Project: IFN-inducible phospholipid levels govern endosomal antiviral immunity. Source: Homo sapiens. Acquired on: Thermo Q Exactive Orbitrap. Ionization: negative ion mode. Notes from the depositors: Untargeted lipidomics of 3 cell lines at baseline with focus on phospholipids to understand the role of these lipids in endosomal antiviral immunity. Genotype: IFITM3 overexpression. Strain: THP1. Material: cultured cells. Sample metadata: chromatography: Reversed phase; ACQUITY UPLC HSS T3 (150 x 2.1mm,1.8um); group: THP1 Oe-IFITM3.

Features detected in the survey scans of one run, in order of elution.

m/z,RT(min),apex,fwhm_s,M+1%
192.1144,2.07,1.4e4,76,-
179.1019,2.07,8.6e3,101,-
219.1256,2.07,6.9e3,61,-
165.0191,2.07,6.7e3,35,-
272.8495,2.07,6.2e3,60,-
151.0702,2.07,5.1e3,40,-
287.1523,2.07,4.9e3,8,-
171.1137,2.07,4.5e3,78,-
164.0463,2.08,5.1e3,101,-
229.1200,2.08,4.5e3,14,-
209.8502,2.09,6.5e3,63,-
178.9601,2.10,7.3e3,75,-
188.8661,2.10,5.4e3,51,-
248.5825,2.10,4.5e3,3,-
237.9748,2.12,5.0e3,3,-
154.9470,2.12,4.7e3,60,-
164.0714,2.12,4.7e3,36,-
165.1031,2.13,7.5e3,47,-
675.3112,2.13,7.4e3,7,-
264.1366,2.13,4.7e3,22,-
165.0554,2.14,5.2e3,9,-
255.2200,2.14,5.0e3,22,-
385.9658,2.14,4.7e3,4,-
190.0986,2.16,2.3e4,128,-
205.1098,2.16,1.6e4,95,-
159.0673,2.16,1.2e4,117,-
191.0939,2.16,1.1e4,86,-
202.0988,2.16,1.0e4,92,-
196.1093,2.16,8.0e3,89,-
168.1140,2.16,7.2e3,65,-
235.1208,2.16,6.5e3,82,-
275.1527,2.16,5.4e3,15,-
161.9353,2.16,5.1e3,19,-
222.0890,2.16,4.9e3,46,-
209.1550,2.16,4.4e3,6,-
228.1612,2.17,4.4e3,17,-
269.1519,2.18,1.2e4,94,-
157.0516,2.18,1.1e4,122,-
362.9026,2.18,5.0e3,10,-
283.1676,2.18,4.8e3,49,-
175.0875,2.18,4.8e3,37,-
238.8708,2.18,4.7e3,82,-
295.2291,2.20,4.5e3,52,-
343.2142,2.20,3.0e4,5,19
192.9588,2.20,4.9e3,58,-
273.8473,2.20,4.8e3,29,-
198.0887,2.20,4.5e3,14,-
241.0730,2.22,5.0e3,4,-
255.1612,2.22,4.6e3,30,-
212.9109,2.24,1.4e4,101,-
273.1369,2.24,5.2e3,4,-
228.1249,2.24,4.5e3,11,-
215.1657,2.25,1.5e4,6,-
344.9295,2.25,5.2e3,26,-
166.0402,2.26,1.7e4,4,-
225.0626,2.26,1.4e4,5,-
150.0087,2.26,1.1e4,4,-
203.0234,2.27,4.5e4,145,-
203.0298,2.27,5.9e3,29,-
206.9448,2.27,5.2e3,47,-
232.1098,2.27,5.1e3,17,-
195.1028,2.27,4.6e3,27,-
251.1157,2.27,4.5e3,10,-
223.0289,2.28,3.7e4,4,-
296.8873,2.28,6.3e3,11,-
241.0397,2.28,5.8e3,3,-
224.0284,2.28,5.4e3,4,-
225.0260,2.28,4.4e3,3,-
271.1929,2.29,5.0e3,7,-
312.9745,2.30,2.1e4,3,-
160.9764,2.30,7.1e3,31,-
408.1713,2.30,6.5e3,3,-
157.0353,2.30,5.8e3,52,-
177.0669,2.30,4.9e3,11,-
268.9842,2.31,3.8e4,3,-
335.0578,2.31,1.7e4,4,-
161.0241,2.31,1.2e4,4,-
246.9820,2.31,6.9e3,5,-
239.1409,2.31,5.2e3,47,-
345.0006,2.31,4.5e3,23,-
363.9004,2.32,4.6e3,13,-
198.9056,2.32,4.4e3,43,-
338.9904,2.32,4.3e3,9,-
228.1249,2.34,4.7e3,34,-
243.1974,2.34,4.4e3,15,-
151.0872,2.35,2.0e4,124,-
292.9160,2.35,4.9e3,6,-
338.8373,2.35,4.7e3,5,-
236.1413,2.35,1.2e4,93,-
236.9490,2.35,6.6e3,75,-
201.0781,2.36,5.5e3,30,-
275.1526,2.36,5.1e3,58,-
161.0829,2.36,4.3e3,29,-
281.2135,2.39,5.0e3,19,-
226.1203,2.39,4.4e3,54,-
156.0564,2.39,4.9e3,82,-
284.1629,2.39,4.3e3,21,-
160.9765,2.40,6.8e3,16,-
391.0227,2.40,6.5e3,75,-
221.1301,2.41,6.3e3,75,-
202.9035,2.41,5.9e3,57,-
224.1410,2.42,8.3e3,63,-
252.8974,2.43,5.1e3,57,-
418.8823,2.43,4.4e3,24,-
179.0938,2.44,6.5e3,70,-
252.1364,2.44,5.5e3,34,-
342.8966,2.45,5.5e3,20,-
192.1031,2.45,5.1e3,75,-
513.2574,2.46,1.8e4,5,28
453.2364,2.46,1.4e4,4,-
499.2420,2.47,7.6e3,5,-
237.9749,2.47,5.1e3,15,-
269.0142,2.48,6.1e3,102,-
201.0621,2.48,4.5e3,10,-
289.1684,2.49,5.1e3,39,-
358.9454,2.51,7.5e3,73,-
281.2135,2.51,5.0e3,11,-
399.9817,2.51,4.7e3,11,-
202.1088,2.51,4.3e3,30,-
211.1456,2.52,7.1e3,44,-
174.9339,2.52,5.8e3,95,-
266.1523,2.52,4.7e3,18,-
204.0268,2.52,4.3e3,17,-
229.1816,2.53,4.9e3,80,-
213.1249,2.54,5.5e3,20,-
155.0458,2.54,5.0e3,6,-
379.9488,2.54,4.6e3,17,-
376.9183,2.54,5.7e3,91,-
249.1367,2.54,5.1e3,93,-
159.0146,2.55,8.7e3,88,-
260.9643,2.55,7.3e3,82,-
177.1032,2.55,6.3e3,86,-
513.2575,2.56,1.8e4,4,27
177.0669,2.56,4.5e3,5,-
150.0015,2.57,2.4e4,5,-
186.1136,2.57,4.9e3,15,-
264.1366,2.57,4.4e3,21,-
153.1029,2.59,3.1e4,8,-
202.0263,2.60,2.9e4,107,22
212.1045,2.60,9.1e3,118,-
222.0890,2.61,4.3e3,22,-
175.0287,2.62,4.8e3,34,-
271.1928,2.63,1.3e4,6,-
167.1075,2.63,4.4e3,41,-
294.9148,2.64,7.7e3,31,-
240.8716,2.64,7.5e3,64,-
153.0917,2.65,4.6e3,136,-
258.9143,2.65,4.4e3,16,-
153.1029,2.67,3.3e4,11,-
276.9423,2.67,1.6e4,85,-
224.0282,2.67,1.1e4,3,-
231.1257,2.67,8.3e3,56,-
225.0258,2.67,8.3e3,4,-
241.0397,2.67,7.6e3,5,-
180.1142,2.67,5.4e3,94,-
285.2084,2.67,4.4e3,29,-
223.0290,2.68,7.2e4,4,-
183.1139,2.68,1.9e4,123,-
191.9839,2.68,1.6e4,130,-
155.0710,2.68,1.1e4,179,-
160.9762,2.68,7.5e3,9,-
187.0099,2.69,8.9e4,157,13
225.1114,2.69,8.7e4,4,10
319.0712,2.69,7.2e4,5,-
301.0984,2.69,7.0e4,5,13
320.0687,2.69,6.3e4,5,-
285.1207,2.69,4.5e4,4,18
287.0827,2.69,3.6e4,5,14
306.0531,2.69,2.7e4,4,-
321.0657,2.69,2.4e4,5,-
271.1051,2.69,2.3e4,5,-
305.0556,2.69,1.7e4,4,-
262.0632,2.69,9.9e3,5,-
208.9505,2.69,9.1e3,55,-
202.0297,2.69,8.7e3,12,-
273.0670,2.69,6.4e3,4,-
383.1017,2.69,6.2e3,3,-
237.8720,2.69,6.1e3,55,-
259.0497,2.69,6.0e3,3,-
307.0506,2.69,5.9e3,5,-
297.0056,2.69,5.5e3,3,-
158.9783,2.69,4.4e3,5,-
211.0954,2.70,3.9e4,4,-
403.1652,2.70,1.1e4,3,-
402.0723,2.70,9.0e3,3,-
243.0338,2.70,7.9e3,4,-
401.0745,2.70,7.6e3,3,-
161.9353,2.70,7.4e3,11,-
404.1638,2.70,6.9e3,3,-
243.1359,2.70,5.5e3,16,-
309.2065,2.70,5.1e3,3,-
150.7702,2.70,4.7e3,3,-
221.0825,2.70,4.4e3,43,-
256.1212,2.71,5.3e3,12,-
188.8660,2.71,4.5e3,9,-
199.0979,2.72,8.0e3,118,-
513.2576,2.73,3.9e4,4,28
236.9779,2.73,2.9e4,143,-
453.2359,2.73,8.6e3,3,-
174.9923,2.74,2.5e4,129,-
499.2422,2.74,1.5e4,4,-
248.1414,2.74,9.3e3,105,-
216.1246,2.74,7.5e3,116,-
150.0668,2.75,5.3e4,93,9
164.0827,2.75,4.0e4,125,-
176.0828,2.75,2.1e4,123,-
163.0874,2.75,1.8e4,115,-
166.0983,2.75,1.6e4,106,-
189.0075,2.75,1.6e4,144,-
217.1099,2.75,1.3e4,90,-
177.0781,2.75,8.7e3,8,-
250.1207,2.75,7.8e3,17,-
186.0783,2.75,5.6e3,22,-
175.0876,2.75,5.4e3,30,-
251.1155,2.75,4.9e3,7,-
180.1029,2.75,4.6e3,35,-
177.0668,2.75,4.4e3,7,-
223.1206,2.75,4.3e3,6,-
204.1145,2.76,1.1e4,122,-
220.1096,2.76,1.1e4,5,-
222.1254,2.76,9.6e3,38,-
197.1297,2.76,8.7e3,12,-
250.0206,2.76,8.2e3,3,-
250.1570,2.76,7.4e3,23,-
192.1031,2.76,5.0e3,111,-
289.1685,2.76,4.9e3,33,-
211.0634,2.76,4.5e3,12,-
207.1255,2.76,4.4e3,5,-
274.9053,2.76,4.3e3,7,-
252.0175,2.76,4.3e3,2,-
176.9601,2.77,5.0e3,17,-
232.1098,2.77,4.6e3,11,-
221.1050,2.78,5.7e3,11,-
216.1147,2.78,4.8e3,5,-
296.1626,2.78,4.4e3,4,-
220.9965,2.79,1.3e4,126,-
434.1871,2.80,1.0e4,2,-
377.9161,2.80,7.6e3,30,-
155.0458,2.80,4.4e3,8,-
206.9806,2.81,6.0e3,22,-
211.9296,2.81,5.7e3,22,-
315.1830,2.81,4.8e3,14,-
255.2200,2.84,4.7e3,6,-
240.9695,2.85,7.2e3,33,-
230.1053,2.86,4.5e3,13,-
238.9696,2.87,1.9e4,138,-
174.9468,2.87,4.4e3,18,-
153.1029,2.88,3.1e4,53,-
210.8491,2.88,4.5e3,11,-
393.9645,2.91,4.3e3,12,-
295.9126,2.93,6.4e3,82,-
228.1249,2.93,4.6e3,2,-
201.0781,2.93,4.3e3,6,-
155.1074,2.93,1.3e4,7,-
160.9764,2.93,8.2e3,17,-
218.9996,2.93,4.7e3,92,-
203.9910,2.94,1.3e4,176,-
513.2570,2.94,5.2e3,3,-
153.0553,2.94,4.8e3,161,-
255.2477,2.94,4.7e3,31,-
499.2417,2.94,4.6e3,3,-
325.3128,2.94,4.5e3,54,-
211.0634,2.94,4.4e3,7,-
453.2361,2.95,1.7e4,3,-
1365.9786,2.95,6.4e3,4,-
236.9929,2.96,4.8e3,69,-
235.9794,2.97,2.0e4,155,-
222.0889,2.98,4.8e3,39,-
359.0164,2.98,4.7e3,9,-
287.1523,2.98,4.5e3,14,-
965.4258,2.99,6.0e3,2,-
345.0006,2.99,5.6e3,4,-
250.1459,2.99,4.8e3,54,-
384.9680,2.99,4.5e3,15,-
256.1213,3.00,4.4e3,7,-
203.0296,3.01,5.2e3,6,-
298.9327,3.01,4.3e3,14,-
162.9308,3.02,1.1e4,116,-
268.9433,3.03,5.2e3,57,-
270.2087,3.04,1.6e4,3,-
171.0273,3.04,5.0e3,16,-
160.9765,3.06,8.4e3,44,-
233.1051,3.06,4.4e3,23,-
417.2302,3.06,2.2e4,3,26
237.9745,3.06,4.8e3,20,-
357.2299,3.06,4.6e3,3,-
416.0237,3.07,7.4e3,5,-
255.2200,3.07,5.9e3,13,-
513.2575,3.08,6.7e3,8,-
1265.9825,3.08,5.2e3,11,-
499.2422,3.09,9.8e3,6,-
173.9948,3.09,4.8e3,31,-
393.9646,3.09,4.5e3,11,-
177.9681,3.10,8.3e4,212,-
229.1816,3.10,8.5e3,7,-
251.2026,3.10,4.9e3,48,-
453.2363,3.11,5.4e4,5,24
229.1100,3.12,1.1e4,127,-
379.9489,3.12,5.1e3,53,-
362.9714,3.14,8.9e4,3,-
296.9792,3.14,1.4e4,3,-
424.9720,3.14,6.0e3,4,-
230.9868,3.14,4.6e3,11,-
195.1028,3.14,4.6e3,43,-
283.1675,3.14,4.5e3,8,-
291.0088,3.15,5.2e3,14,-
255.0888,3.16,4.4e3,10,-
150.0668,3.19,4.4e4,32,-
236.1054,3.19,1.1e4,6,-
168.0664,3.19,4.6e3,15,-
243.1358,3.19,4.4e3,11,-
293.1772,3.20,1.9e4,4,-
222.9563,3.20,1.5e4,147,-
221.1552,3.21,5.2e3,4,-
237.1868,3.22,4.7e3,122,-
298.2483,3.22,4.5e3,14,-
365.9331,3.23,4.9e3,68,-
221.0825,3.24,4.7e3,37,-
364.9351,3.24,4.3e3,19,-
255.2199,3.25,5.8e3,52,-
357.2301,3.27,4.5e3,3,-
345.0006,3.28,4.5e3,31,-
237.9740,3.29,6.1e3,14,-
288.9490,3.30,4.4e3,10,-
176.9500,3.31,2.1e4,212,-
309.2814,3.32,4.4e3,24,-
210.9317,3.35,4.7e3,113,-
208.9403,3.37,4.3e3,15,-
175.0287,3.38,4.8e3,59,-
214.1534,3.39,5.0e3,25,-
178.9658,3.40,4.9e3,104,-
209.0047,3.40,4.3e3,5,-
241.5747,3.41,6.4e3,29,-
228.1692,3.41,5.0e3,33,-
394.9775,3.43,1.2e4,4,-
291.1827,3.44,3.6e4,4,-
163.9522,3.44,1.7e4,81,-
330.9831,3.44,5.1e3,9,-
233.8680,3.44,4.9e3,47,-
223.0289,3.45,1.3e4,4,-
186.1217,3.45,4.8e3,116,-
198.1138,3.45,4.8e3,65,-
371.9501,3.46,4.3e3,38,-
302.9646,3.47,7.1e3,47,-
1365.9781,3.48,5.4e3,7,-
255.2477,3.49,5.0e3,15,-
277.1457,3.50,1.8e4,3,-
269.1325,3.50,1.2e4,3,-
373.2723,3.51,1.2e4,3,-
176.9702,3.51,1.1e4,165,-
299.1432,3.51,1.0e4,3,-
359.2570,3.51,8.1e3,3,-
221.9586,3.52,5.9e4,211,-
172.9940,3.52,2.5e4,198,-
241.0730,3.52,1.9e4,36,-
483.1539,3.52,1.7e4,32,-
285.2083,3.52,1.6e4,4,19
239.1660,3.52,1.5e4,4,-
239.0681,3.52,1.3e4,36,-
426.9695,3.52,8.1e3,2,-
176.8589,3.52,4.3e3,25,-
703.3428,3.53,4.6e3,6,-
285.1274,3.56,1.4e4,3,-
394.9777,3.56,1.4e4,3,-
195.1392,3.56,1.2e4,5,-
239.1297,3.56,1.2e4,5,-
519.1515,3.57,9.3e3,22,-
247.0731,3.57,4.8e3,17,-
484.1572,3.57,4.4e3,31,-
249.1541,3.57,4.4e3,15,-
270.0888,3.57,4.3e3,5,-
256.2009,3.58,4.4e3,20,-
248.5826,3.59,3.7e4,24,-
192.9587,3.59,5.1e3,98,-
298.2482,3.59,5.1e3,13,-
497.1697,3.60,9.8e4,29,-
180.0778,3.60,4.6e3,14,-
191.0827,3.60,4.3e3,12,-
160.9352,3.61,4.6e4,218,-
249.0785,3.63,1.4e4,20,-
498.1730,3.64,2.8e4,28,-
150.0668,3.64,2.7e4,15,-
346.9762,3.64,1.5e4,3,-
474.9692,3.64,1.1e4,3,-
1265.9854,3.64,4.7e3,8,-
223.0289,3.66,1.8e4,4,-
182.9886,3.66,4.5e3,54,-
499.1645,3.69,9.8e3,14,-
289.9469,3.69,5.7e3,47,-
283.1118,3.70,1.5e4,3,-
249.0842,3.70,6.7e3,22,-
257.9258,3.71,4.6e3,28,-
255.5905,3.72,5.1e3,11,-
371.2455,3.73,2.9e4,4,26
379.9489,3.73,4.6e3,21,-
417.2300,3.75,1.1e4,4,-
417.1574,3.75,5.7e3,11,-
242.1849,3.75,4.8e3,8,-
202.0299,3.77,4.7e3,8,-
378.9511,3.77,4.6e3,37,-
